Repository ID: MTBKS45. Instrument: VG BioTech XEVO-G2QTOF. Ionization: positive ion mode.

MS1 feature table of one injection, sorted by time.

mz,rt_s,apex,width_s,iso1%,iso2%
364.340,661,6.0e2,1,-,-
391.286,661,5.4e2,1,-,-
509.407,661,4.2e2,2,-,-
422.357,661,4.1e2,3,-,-
496.415,662,5.2e2,1,-,-
191.181,662,3.6e2,1,-,-
85.077,662,6.8e2,3,-,-
136.025,662,3.8e2,1,-,-
407.258,662,8.2e2,3,42,-
147.932,662,7.7e2,7,-,-
468.393,662,4.0e2,1,-,-
571.463,662,6.2e2,4,-,-
466.381,662,3.9e2,1,-,-
149.932,662,7.5e2,9,-,-
199.180,662,4.1e2,2,-,-
316.206,663,5.0e2,2,-,-
279.101,663,3.8e2,1,-,-
289.183,663,5.5e2,3,-,-
221.155,663,4.1e2,1,-,-
598.492,663,6.1e2,2,-,-
663.424,663,5.8e2,1,26,-
467.408,663,4.5e2,1,-,-
279.163,663,4.0e2,1,-,-
424.373,663,3.6e2,1,-,-
187.131,663,5.0e2,1,-,-
363.305,663,4.0e2,1,-,-
644.403,663,3.3e2,2,-,-
631.403,663,7.6e2,1,64,-
190.958,663,7.2e2,9,-,-
233.156,663,6.4e2,2,-,-
511.445,663,5.2e2,1,-,-
643.402,663,4.7e2,2,-,-
383.257,663,3.8e2,2,34,-
130.160,663,3.6e2,1,-,-
299.201,663,7.8e2,1,-,-
237.154,663,4.2e2,0,-,-
587.407,663,7.5e2,1,-,-
588.412,663,5.4e2,1,-,-
279.090,663,4.4e2,1,-,-
395.259,663,4.0e2,2,-,-
598.396,663,7.4e2,1,-,-
631.396,663,7.3e2,3,-,-
183.150,663,5.7e2,1,-,-
496.416,663,4.2e2,1,-,-
179.067,663,3.7e2,3,-,-
317.211,663,6.7e2,3,-,-
587.415,663,6.2e2,1,-,-
352.319,664,6.3e2,0,-,-
382.320,664,5.4e2,2,-,-
316.200,664,5.0e2,2,-,-
647.403,664,4.6e2,2,-,-
182.191,664,4.2e2,4,-,-
439.386,664,5.0e2,2,-,-
422.350,664,4.7e2,2,-,-
423.391,664,4.4e2,1,-,-
250.156,664,4.1e2,1,-,-
251.184,664,5.3e2,1,-,-
251.187,664,6.0e2,7,-,-
237.152,664,3.4e2,1,-,-
423.386,664,6.9e2,2,-,-
378.332,664,5.6e2,3,-,-
114.094,664,4.7e2,1,-,-
394.352,664,6.1e2,2,26,-
188.960,664,5.7e2,1,-,-
422.357,664,5.5e2,1,-,-
142.098,664,4.3e2,2,-,-
555.468,664,4.0e2,2,-,-
796.521,664,7.0e2,1,49,-
435.292,665,6.1e2,2,-,-
509.406,665,3.5e2,2,-,-
554.468,665,7.4e2,1,-,-
466.377,665,3.9e2,3,-,-
233.155,665,3.3e2,1,-,-
408.369,665,5.4e2,1,-,-
299.202,665,3.4e2,2,-,-
421.343,665,5.2e2,1,-,-
467.417,665,7.7e2,5,-,-
443.330,665,3.3e2,1,-,-
259.171,665,5.3e2,2,-,-
341.211,665,4.5e2,1,-,-
188.963,665,3.7e2,1,-,-
361.229,665,6.2e2,1,-,-
378.359,665,4.8e2,2,-,-
361.242,665,6.0e2,1,-,-
406.294,665,5.0e2,1,-,-
111.021,665,3.7e2,1,-,-
617.408,665,3.4e2,1,-,-
614.486,666,7.7e2,3,-,-
315.200,666,3.9e2,1,-,-
483.413,666,4.7e2,1,-,-
658.507,666,4.3e2,1,-,-
407.266,666,3.9e2,1,-,-
237.148,666,3.7e2,1,-,-
598.490,666,4.6e2,1,-,-
354.282,666,4.1e2,2,-,-
408.363,666,3.4e2,2,-,-
133.084,666,3.4e2,0,-,-
527.431,667,5.1e2,1,-,-
133.086,667,3.9e2,0,-,-
570.443,667,7.1e2,1,-,-
554.459,667,8.0e2,3,-,-
251.189,667,5.1e2,1,-,-
157.131,667,3.3e2,1,-,-
527.437,668,3.4e2,1,-,-
341.210,668,3.8e2,2,-,-
600.407,668,4.7e2,2,-,-
511.446,668,4.0e2,1,-,-
88.077,668,4.4e2,1,-,-
583.420,668,3.6e2,1,44,-
279.096,668,5.3e2,2,-,-
554.473,668,4.2e2,0,-,-
315.197,668,3.7e2,1,-,-
170.098,668,5.6e2,3,-,-
333.298,668,6.1e2,1,-,-
382.316,668,4.1e2,1,-,-
182.191,668,4.0e2,2,-,-
452.393,668,3.4e2,1,-,-
333.303,669,4.2e2,1,-,-
339.345,669,4.0e2,2,-,-
328.269,669,3.9e2,1,-,-
103.132,669,4.1e2,2,-,-
149.935,669,4.0e2,1,-,-
422.359,669,3.9e2,1,-,-
333.298,669,4.3e2,1,-,-
279.093,669,6.6e2,3,29,-
149.928,669,6.2e2,1,-,-
190.958,670,6.5e2,3,-,-
600.406,670,3.5e2,1,-,-
251.185,670,6.5e2,3,-,-
438.376,670,5.5e2,1,-,-
188.958,670,5.7e2,7,-,-
378.361,670,4.6e2,1,-,-
315.251,670,3.7e2,0,-,-
339.353,670,3.6e2,1,-,-
377.328,670,4.8e2,1,-,-
103.957,670,4.5e2,2,-,-
85.078,670,4.3e2,1,-,-
466.403,670,6.1e2,1,-,-
600.422,670,5.4e2,1,-,-
482.395,670,4.2e2,1,-,-
452.395,671,4.2e2,1,-,-
181.124,671,5.3e2,2,-,-
438.384,671,4.2e2,1,-,-
187.127,671,3.8e2,2,-,-
661.415,671,4.5e2,2,-,-
653.265,671,3.8e2,1,-,-
1244.542,671,5.1e2,2,-,-
669.258,671,4.6e2,1,-,-
407.255,671,4.0e2,1,31,-
526.439,672,5.2e2,1,-,-
377.328,672,3.8e2,2,-,-
422.385,672,6.8e2,4,-,-
182.191,672,4.7e2,5,-,-
624.279,672,5.8e2,1,-,-
482.410,672,5.5e2,1,-,-
113.108,672,3.8e2,1,-,-
1240.545,672,4.9e2,1,-,-
229.144,672,3.4e2,1,-,-
1240.524,672,5.3e2,3,-,-
466.410,673,5.1e2,1,-,-
187.126,673,3.5e2,1,-,-
265.255,674,7.2e2,1,-,-
130.160,674,4.0e2,2,-,-
273.169,674,3.8e2,2,-,-
182.192,674,4.5e2,2,-,-
247.242,674,3.6e2,1,-,-
174.132,674,3.5e2,1,-,-
172.133,674,3.4e2,2,-,-
600.417,674,6.1e2,1,-,-
893.577,674,5.1e2,1,-,-
815.491,674,4.1e2,2,40,-
149.025,674,3.8e2,2,-,-
174.126,674,3.6e2,1,-,-
85.077,674,4.6e2,1,-,-
170.099,674,4.5e2,1,-,-
265.251,674,7.7e2,1,28,-
894.589,674,6.2e2,1,-,-
155.106,674,3.5e2,1,-,-
880.580,674,3.4e2,1,47,-
381.246,674,5.8e2,1,-,-
839.566,674,3.9e2,1,40,-
229.142,674,3.6e2,1,-,-
537.171,674,4.2e2,2,-,-
284.291,674,4.0e2,2,-,-
199.182,674,3.8e2,1,-,-
237.170,674,3.7e2,1,-,-
251.187,675,6.0e2,3,-,-
600.404,675,3.9e2,0,-,-
279.093,675,7.0e2,3,-,-
382.310,675,4.0e2,1,-,-
600.428,675,3.9e2,1,-,-
188.958,675,5.0e2,1,-,-
537.160,675,3.6e2,1,-,-
810.535,675,3.3e2,1,-,-
623.277,676,6.7e2,1,-,-
466.410,676,3.6e2,0,-,-
600.413,676,7.1e2,2,-,-
284.295,676,3.4e2,0,-,-
149.932,676,6.0e2,7,-,-
536.163,676,6.5e2,2,32,-
